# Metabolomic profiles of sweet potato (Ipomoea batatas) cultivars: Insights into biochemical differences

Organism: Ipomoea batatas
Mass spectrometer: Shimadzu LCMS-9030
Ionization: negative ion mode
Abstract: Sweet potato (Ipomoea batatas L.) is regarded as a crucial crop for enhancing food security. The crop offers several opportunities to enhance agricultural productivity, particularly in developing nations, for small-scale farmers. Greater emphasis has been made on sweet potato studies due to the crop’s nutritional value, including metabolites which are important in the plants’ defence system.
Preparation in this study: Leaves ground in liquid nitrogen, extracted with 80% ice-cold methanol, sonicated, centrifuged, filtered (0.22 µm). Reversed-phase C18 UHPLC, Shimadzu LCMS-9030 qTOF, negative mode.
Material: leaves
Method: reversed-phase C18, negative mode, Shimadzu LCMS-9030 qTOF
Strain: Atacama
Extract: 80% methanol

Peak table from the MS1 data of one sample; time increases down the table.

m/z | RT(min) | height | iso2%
875.2035 | 3.75 | 1.2e3 | -
773.6851 | 3.75 | 1.2e3 | -
439.1247 | 3.75 | 3.4e3 | -
526.1170 | 3.75 | 2.3e3 | -
613.1256 | 3.75 | 1.9e3 | -
635.1623 | 3.75 | 1.7e3 | -
643.1307 | 3.75 | 1.4e3 | -
689.1338 | 3.75 | 1.2e3 | -
530.1263 | 3.75 | 1.1e3 | -
699.1615 | 3.75 | 1.1e3 | -
345.1010 | 3.75 | 1.0e3 | -
665.1723 | 3.75 | 2.1e3 | -
865.1843 | 3.75 | 1.9e3 | -
605.1439 | 3.75 | 1.8e3 | -
525.1044 | 3.75 | 1.7e3 | -
690.1519 | 3.75 | 1.5e3 | -
524.1243 | 3.75 | 1.5e3 | -
349.1869 | 3.75 | 1.4e3 | -
412.1362 | 3.75 | 1.4e3 | -
488.0975 | 3.75 | 1.3e3 | -
610.1474 | 3.75 | 1.2e3 | -
523.6198 | 3.75 | 1.1e3 | -
896.2012 | 3.75 | 1.1e3 | -
422.0559 | 3.75 | 1.1e3 | -
413.1437 | 3.75 | 1.0e3 | -
781.1843 | 3.75 | 1.0e3 | -
457.1345 | 3.75 | 9.8e2 | -
771.6711 | 3.75 | 9.7e2 | -
433.1030 | 3.76 | 4.4e3 | -
498.1197 | 3.76 | 3.9e3 | -
385.1638 | 3.76 | 2.8e3 | -
449.1095 | 3.76 | 2.7e3 | -
883.1963 | 3.76 | 1.6e3 | -
772.1773 | 3.76 | 1.6e3 | -
347.0778 | 3.76 | 1.6e3 | -
383.1385 | 3.76 | 1.5e3 | -
564.1378 | 3.76 | 1.4e3 | -
698.1674 | 3.76 | 1.2e3 | -
715.1298 | 3.76 | 1.2e3 | -
615.1288 | 3.76 | 1.1e3 | -
592.1239 | 3.76 | 1.1e3 | -
433.2062 | 3.76 | 1.9e3 | -
427.1826 | 3.77 | 4.2e3 | -
573.0568 | 3.77 | 2.2e3 | -
899.1746 | 3.77 | 1.7e3 | -
755.1901 | 3.77 | 1.0e3 | -
857.2178 | 3.77 | 3.3e3 | -
609.1459 | 3.77 | 2.8e3 | -
813.1934 | 3.77 | 2.7e3 | -
873.1928 | 3.77 | 2.0e3 | -
741.2063 | 3.77 | 1.9e3 | -
881.1808 | 3.77 | 1.5e3 | -
853.2208 | 3.77 | 1.0e3 | -
808.2107 | 3.77 | 2.1e3 | -
357.1195 | 3.77 | 2.0e3 | -
901.2455 | 3.77 | 1.4e3 | -
766.2004 | 3.77 | 1.2e3 | -
872.2311 | 3.77 | 1.1e3 | -
614.0386 | 3.77 | 1.1e3 | -
985.2115 | 3.77 | 9.6e2 | -
927.2618 | 3.78 | 4.2e3 | 29
511.0908 | 3.78 | 2.1e3 | -
523.0759 | 3.78 | 1.1e3 | -
707.1571 | 3.78 | 1.6e3 | -
784.1707 | 3.78 | 1.2e3 | -
541.5775 | 3.78 | 9.9e2 | -
515.5338 | 3.78 | 3.4e3 | -
781.1386 | 3.78 | 1.5e3 | -
805.2034 | 3.79 | 2.9e3 | -
516.0767 | 3.79 | 2.8e3 | -
883.2318 | 3.79 | 1.7e3 | -
738.1689 | 3.79 | 1.6e3 | -
599.1074 | 3.79 | 1.3e3 | -
561.1259 | 3.79 | 4.4e3 | -
807.2084 | 3.79 | 9.6e2 | -
983.2863 | 3.80 | 2.9e3 | 45
517.7592 | 3.80 | 2.1e3 | -
517.7308 | 3.80 | 1.9e3 | -
518.6466 | 3.80 | 1.5e3 | -
516.9860 | 3.80 | 1.5e3 | -
517.2677 | 3.80 | 1.4e3 | -
903.2392 | 3.80 | 1.1e3 | -
395.1497 | 3.80 | 4.2e3 | -
515.8350 | 3.80 | 4.0e3 | -
516.4732 | 3.80 | 3.0e3 | -
516.5028 | 3.80 | 2.6e3 | -
516.3137 | 3.80 | 2.4e3 | -
516.8738 | 3.80 | 2.1e3 | -
559.0632 | 3.80 | 2.0e3 | -
518.2140 | 3.80 | 1.7e3 | -
517.2353 | 3.80 | 1.6e3 | -
367.0133 | 3.80 | 1.4e3 | -
512.7531 | 3.80 | 1.2e3 | -
514.7638 | 3.80 | 1.2e3 | -
518.5748 | 3.80 | 1.0e3 | -
739.1700 | 3.80 | 1.0e3 | -
516.0462 | 3.80 | 4.1e3 | -
516.6912 | 3.80 | 3.9e3 | -
516.7432 | 3.80 | 3.5e3 | -
516.6143 | 3.80 | 3.5e3 | -
562.1300 | 3.80 | 1.5e3 | -
514.8911 | 3.80 | 1.2e3 | -
518.2473 | 3.80 | 1.0e3 | -
516.7738 | 3.81 | 3.8e3 | -
515.7835 | 3.81 | 3.7e3 | -
883.1424 | 3.81 | 1.6e3 | -
518.7610 | 3.81 | 1.1e3 | -
516.5870 | 3.81 | 3.6e3 | -
301.0356 | 3.81 | 3.3e3 | -
517.7021 | 3.81 | 2.7e3 | -
516.5290 | 3.81 | 2.2e3 | -
516.3426 | 3.81 | 2.1e3 | -
443.1218 | 3.81 | 1.4e3 | -
517.4823 | 3.81 | 1.3e3 | -
517.2968 | 3.81 | 1.3e3 | -
512.8349 | 3.81 | 1.1e3 | -
516.8052 | 3.82 | 2.7e3 | -
517.5587 | 3.82 | 2.5e3 | -
806.2078 | 3.82 | 1.3e3 | -
516.6634 | 3.82 | 4.1e3 | -
516.2872 | 3.82 | 3.1e3 | -
615.0966 | 3.82 | 2.6e3 | -
517.2031 | 3.82 | 2.4e3 | -
517.6730 | 3.82 | 2.4e3 | -
442.1264 | 3.82 | 2.3e3 | -
515.4625 | 3.82 | 1.5e3 | -
513.0258 | 3.82 | 1.2e3 | -
515.8853 | 3.82 | 3.9e3 | -
516.7170 | 3.82 | 3.6e3 | -
516.5558 | 3.82 | 3.0e3 | -
179.0347 | 3.82 | 3.0e3 | -
516.3951 | 3.82 | 2.9e3 | -
518.6112 | 3.82 | 1.5e3 | -
514.9005 | 3.82 | 1.4e3 | -
518.7314 | 3.82 | 1.1e3 | -
513.8302 | 3.82 | 1.1e3 | -
483.1553 | 3.82 | 1.1e3 | -
512.8253 | 3.82 | 1.0e3 | -
135.0447 | 3.83 | 3.4e3 | -
512.7877 | 3.83 | 1.6e3 | -
178.9965 | 3.83 | 1.3e3 | -
512.9364 | 3.83 | 1.1e3 | -
515.8608 | 3.83 | 3.7e3 | -
517.6438 | 3.83 | 2.2e3 | -
514.8356 | 3.83 | 1.3e3 | -
871.1783 | 3.83 | 1.0e3 | -
517.0186 | 3.83 | 2.3e3 | -
415.1283 | 3.83 | 2.1e3 | -
382.9929 | 3.83 | 1.4e3 | -
931.2561 | 3.83 | 1.1e3 | -
381.9958 | 3.84 | 2.8e3 | -
599.1449 | 3.84 | 2.7e3 | -
516.8405 | 3.84 | 2.3e3 | -
512.8628 | 3.84 | 1.9e3 | -
518.6750 | 3.84 | 1.0e3 | -
615.0453 | 3.84 | 3.6e3 | -
513.1045 | 3.84 | 3.0e3 | -
575.1414 | 3.84 | 2.6e3 | -
919.1030 | 3.84 | 9.9e2 | -
517.8089 | 3.85 | 1.1e3 | -
579.1361 | 3.85 | 4.0e3 | -
627.1098 | 3.85 | 4.0e3 | -
535.1100 | 3.85 | 3.2e3 | -
543.0461 | 3.85 | 2.9e3 | -
616.0484 | 3.85 | 1.6e3 | -
701.1405 | 3.85 | 1.5e3 | -
513.3008 | 3.85 | 1.4e3 | -
666.2080 | 3.85 | 1.1e3 | -
513.2019 | 3.86 | 4.0e3 | -
515.5342 | 3.86 | 3.0e3 | -
517.5948 | 3.86 | 2.1e3 | -
516.4218 | 3.86 | 1.8e3 | -
517.6222 | 3.86 | 1.6e3 | -
369.1222 | 3.86 | 1.3e3 | -
512.7731 | 3.86 | 1.3e3 | -
499.1461 | 3.86 | 1.0e3 | -
516.9561 | 3.86 | 1.5e3 | -
725.1725 | 3.86 | 1.4e3 | -
514.8230 | 3.86 | 1.3e3 | -
367.1065 | 3.87 | 2.6e3 | -
514.2049 | 3.87 | 1.6e3 | -
299.9526 | 3.87 | 1.3e3 | -
845.0899 | 3.87 | 1.2e3 | -
805.1690 | 3.87 | 1.1e3 | -
769.2033 | 3.87 | 1.1e3 | -
345.0651 | 3.87 | 9.9e2 | -
512.6047 | 3.87 | 1.8e3 | -
513.5971 | 3.87 | 1.4e3 | -
679.1645 | 3.87 | 1.2e3 | -
491.1213 | 3.88 | 2.8e3 | -
353.9985 | 3.88 | 1.4e3 | -
191.0187 | 3.88 | 1.4e3 | -
635.1432 | 3.88 | 1.4e3 | -
516.9305 | 3.88 | 1.3e3 | -
999.2178 | 3.88 | 1.1e3 | -
969.2734 | 3.88 | 1.1e3 | -
927.1849 | 3.88 | 3.3e3 | -
993.2333 | 3.88 | 2.5e3 | -
515.3507 | 3.88 | 2.0e3 | -
723.1576 | 3.88 | 1.5e3 | -
